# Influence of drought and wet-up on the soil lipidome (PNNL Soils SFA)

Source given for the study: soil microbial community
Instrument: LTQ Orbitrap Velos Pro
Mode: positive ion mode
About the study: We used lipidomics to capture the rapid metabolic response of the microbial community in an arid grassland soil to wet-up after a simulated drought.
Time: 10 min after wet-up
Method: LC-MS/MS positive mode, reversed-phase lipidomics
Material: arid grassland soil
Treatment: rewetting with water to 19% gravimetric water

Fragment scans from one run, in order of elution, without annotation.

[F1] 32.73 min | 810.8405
809.854   5
809.904   5
810.337   5
810.404   6
810.476   6
810.540   7
810.841   999
811.136   6
811.205   6
811.274   5

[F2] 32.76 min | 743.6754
667.616   804
674.322   151
675.325   59
685.077   101
685.684   999
686.411   33
724.974   34
725.609   98
726.388   48

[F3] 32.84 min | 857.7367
151.075   188
165.091   999
175.075   227
177.091   153
179.106   406
189.091   103
191.106   71
203.106   47
205.122   88
219.137   52
325.143   74
441.372   492
443.387   148
591.437   137

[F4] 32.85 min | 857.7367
415.412   42
429.409   43
441.404   999
443.431   196
590.668   57
591.538   827
593.529   98
839.748   147

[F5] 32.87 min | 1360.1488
441.425   89
592.558   71
855.718   420
856.778   795
857.781   580
858.775   999
873.841   327
874.882   601
1300.605   74
1301.498   96
1303.096   941
1342.571   197
1343.281   354
1344.197   97

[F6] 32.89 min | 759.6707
665.615   316
683.636   414
701.643   999
702.346   45

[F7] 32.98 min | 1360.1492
441.327   80
589.388   47
591.397   78
855.742   774
856.897   107
857.768   999
873.209   62
873.851   408
931.945   36
1300.618   92
1302.074   466
1341.628   89
1342.289   201
1343.269   36

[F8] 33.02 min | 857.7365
151.075   132
165.091   999
175.075   253
177.091   146
179.106   432
189.090   80
191.106   65
203.106   44
205.122   66
217.122   42
219.137   65
441.372   567
443.387   171
591.440   123

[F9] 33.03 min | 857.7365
179.046   30
415.379   39
429.449   39
441.366   999
443.390   200
590.555   50
591.436   765
593.505   112
839.719   109

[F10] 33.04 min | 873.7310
439.433   69
441.390   101
443.447   40
578.692   44
589.447   70
590.621   42
591.577   177
607.505   178
719.431   70
787.451   74
805.425   300
837.624   58
855.708   999
856.919   380

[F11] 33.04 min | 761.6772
95.085   56
111.115   39
184.073   402
384.324   101
385.329   208
386.334   94
401.350   173
402.355   333
403.359   209
495.342   62
666.599   62
667.602   556
692.309   75
761.680   999

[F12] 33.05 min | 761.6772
666.799   80
667.707   293
684.844   94
685.732   390
702.877   218
703.702   999
704.364   32
743.617   98
